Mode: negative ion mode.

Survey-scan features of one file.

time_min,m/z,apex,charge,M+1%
16.03,316.786,9.1e0,-,-
16.03,195.812,8.5e0,-,-
16.04,384.721,9.1e0,-,-
16.06,684.531,2.4e1,-,-
16.07,763.584,1.3e1,-,-
16.07,283.789,1.2e1,-,-
16.07,637.132,1.1e1,-,-
16.08,222.840,1.9e1,-,-
16.08,763.559,1.6e1,-,-
16.08,141.927,9.6e0,-,-
16.08,182.863,6.1e0,-,-
16.09,198.862,2.0e1,-,-
16.09,118.903,1.3e1,-,-
16.11,197.858,1.9e1,-,-
16.13,325.191,3.1e1,-,-
16.13,1002.256,9.1e0,-,-
16.13,383.703,1.2e1,-,-
16.13,276.787,1.0e1,-,-
16.15,216.854,3.1e1,-,-
16.15,190.863,1.2e1,-,-
16.15,195.814,8.5e0,-,-
16.16,583.387,1.5e1,-,-
16.16,310.740,9.4e0,-,-
16.16,277.141,9.2e0,-,-
16.17,236.823,2.2e1,-,-
16.18,925.215,2.3e1,-,-
16.18,656.526,1.6e1,-,-
16.18,174.864,1.4e1,-,-
16.18,837.488,1.3e1,-,-
16.19,406.271,2.8e1,-,-
16.19,114.934,2.5e1,-,-
16.21,482.327,2.1e1,-,-
16.21,763.558,2.0e1,-,-
16.21,384.710,1.0e1,-,-
16.21,316.777,9.1e0,-,-
16.23,125.930,2.7e1,-,-
16.23,274.795,1.9e1,-,-
16.23,263.172,1.9e1,-,-
16.24,102.941,1.8e1,-,-
16.24,118.899,1.5e1,-,-
16.24,218.827,3.2e1,-,-
16.24,135.897,1.4e1,-,-
16.24,294.181,1.2e1,-,-
16.25,691.531,2.6e1,-,-
16.25,599.401,9.1e0,-,-
16.26,208.828,1.4e1,-,-
16.26,368.978,1.0e1,-,-
16.26,392.681,8.1e0,-,-
16.26,326.189,8.1e0,-,-
16.26,376.712,7.1e0,-,-
16.27,210.822,1.0e1,-,-
16.27,645.539,8.7e0,-,-
16.28,485.283,3.2e1,-,-
16.28,102.933,1.8e1,-,-
16.28,737.586,6.5e0,-,-
16.29,925.230,2.9e1,-,-
16.29,263.159,2.0e1,-,-
16.29,459.320,1.7e1,-,-
16.29,195.814,1.0e1,-,-
16.30,184.867,3.2e1,-,-
16.30,713.174,3.1e1,-,-
16.30,236.818,2.1e1,-,-
16.30,308.747,1.6e1,-,-
16.30,789.206,1.1e1,-,-
16.30,238.820,8.1e0,-,-
16.30,136.892,3.6e1,-,-
16.32,216.851,3.0e1,-,-
16.32,236.822,1.8e1,-,-
16.32,183.852,9.1e0,-,-
16.33,234.824,3.7e1,-,-
16.33,118.897,1.4e1,-,-
16.33,845.617,1.3e1,-,-
16.34,453.336,2.4e1,-,-
16.34,162.839,1.0e1,-,-
16.35,198.863,1.8e1,-,-
16.36,901.675,2.3e1,-,-
16.37,125.927,2.7e1,-,-
16.37,216.857,2.5e1,-,-
16.37,925.209,2.2e1,-,-
16.37,711.483,7.1e0,-,-
16.39,881.475,2.8e1,-,-
16.39,325.180,2.7e1,-,-
16.39,406.267,2.6e1,-,-
16.39,841.449,1.6e1,-,-
16.39,135.893,1.3e1,-,-
16.40,881.495,1.9e1,-,-
16.40,715.172,6.3e0,-,-
16.40,724.567,4.1e0,-,-
16.40,425.371,1.5e1,-,-
16.40,692.534,1.3e1,-,-
16.40,903.677,1.2e1,-,-
16.41,235.822,1.2e1,-,-
16.42,299.778,1.1e1,-,-
16.43,695.522,2.1e1,-,-
16.43,424.341,1.5e1,-,-
16.44,218.830,2.7e1,-,-
16.44,185.865,1.6e1,-,-
16.44,142.947,8.8e0,-,-
16.45,197.855,1.4e1,-,-
16.46,697.516,1.3e1,-,-
16.46,145.928,1.0e1,-,-
16.46,120.901,5.1e0,-,-
16.46,485.292,2.4e1,-,-
16.46,713.460,2.1e1,-,-
16.46,712.499,1.4e1,-,-
16.46,195.810,1.3e1,-,-
16.47,902.666,2.5e1,-,-
16.47,497.312,1.8e1,-,-
16.47,1001.266,7.1e0,-,-
16.48,263.162,2.3e1,-,-
16.48,887.684,1.5e1,-,-
16.48,758.429,1.5e1,-,-
16.48,176.840,5.6e0,-,-
16.49,407.262,9.8e0,-,-
16.50,218.823,2.6e1,-,-
16.51,368.980,1.2e1,-,-
16.51,182.988,1.5e1,-,-
16.52,293.176,3.2e1,-,-
16.52,325.190,2.6e1,-,-
16.53,184.862,3.2e1,-,-
16.53,681.510,2.3e1,-,-
16.53,120.997,1.6e1,-,-
16.54,614.464,2.6e1,-,-
16.54,481.333,2.2e1,-,-
16.54,737.596,7.1e0,-,-
16.55,669.468,3.2e1,1,51
16.55,714.486,1.7e1,-,-
16.56,713.179,2.7e1,-,-
16.56,714.181,2.4e1,-,-
16.56,236.822,2.0e1,-,-
16.56,779.451,1.7e1,-,-
16.57,465.332,2.5e1,-,-
16.57,114.933,1.7e1,-,-
16.57,118.898,1.1e1,-,-
16.57,902.688,2.4e1,-,-
16.58,184.868,3.0e1,-,-
16.58,135.898,1.3e1,-,-
16.58,222.843,1.2e1,-,-
16.58,145.921,6.1e0,-,-
16.60,926.229,2.8e1,-,-
16.60,457.316,8.1e0,-,-
16.61,407.277,1.2e1,-,-
16.62,713.472,2.9e1,-,-
16.62,763.584,2.2e1,-,-
16.62,645.536,1.1e1,-,-
16.62,925.218,3.1e1,-,-
16.62,805.622,1.8e1,-,-
16.62,637.157,1.6e1,-,-
16.62,185.860,1.1e1,-,-
16.62,718.577,7.1e0,-,-
16.62,888.682,6.1e0,-,-
16.63,141.926,5.1e0,-,-
16.64,697.502,2.1e1,-,-
16.64,425.377,8.1e0,-,-
16.65,496.307,1.6e1,-,-
16.65,118.928,1.2e1,-,-
16.66,713.188,2.4e1,-,-
16.66,216.850,1.6e1,-,-
16.66,523.327,1.2e1,-,-
16.66,873.652,9.1e0,-,-
16.67,277.143,1.5e1,-,-
16.68,125.929,2.2e1,-,-
16.68,325.194,1.6e1,-,-
16.68,198.861,1.2e1,-,-
16.68,178.840,9.1e0,-,-
16.68,927.220,7.1e0,-,-
16.68,218.828,3.1e1,1,23
16.68,667.516,1.0e1,-,-
16.68,237.819,5.7e0,-,-
16.69,695.549,1.2e1,-,-
16.70,901.679,3.7e1,-,-
16.70,102.931,1.3e1,-,-
16.71,653.516,8.1e0,-,-
16.72,925.235,3.5e1,-,-
16.73,573.427,2.3e1,-,-
16.73,1001.248,1.3e1,-,-
16.73,509.323,1.7e1,-,-
16.73,714.489,1.5e1,-,-
16.73,118.897,1.3e1,-,-
16.73,1002.307,1.2e1,-,-
16.73,698.498,8.1e0,-,-
16.73,563.407,5.6e0,-,-
16.75,495.319,2.8e1,-,-
16.75,806.641,1.4e1,-,-
16.75,709.559,1.2e1,-,-
16.75,150.890,7.1e0,-,-
16.76,465.333,2.6e1,1,45
16.76,339.196,1.0e1,-,-
16.76,368.976,9.1e0,-,-
16.77,713.166,3.1e1,-,-
16.77,641.454,9.1e0,-,-
16.77,724.570,7.1e0,-,-
16.78,467.322,3.2e1,-,-
16.78,916.603,2.6e1,-,-
16.78,132.994,1.2e1,-,-
16.78,699.485,1.2e1,-,-
16.79,144.926,3.6e1,-,-
16.79,184.864,2.3e1,-,-
16.79,667.522,1.8e1,-,-
16.79,1002.264,9.1e0,-,-
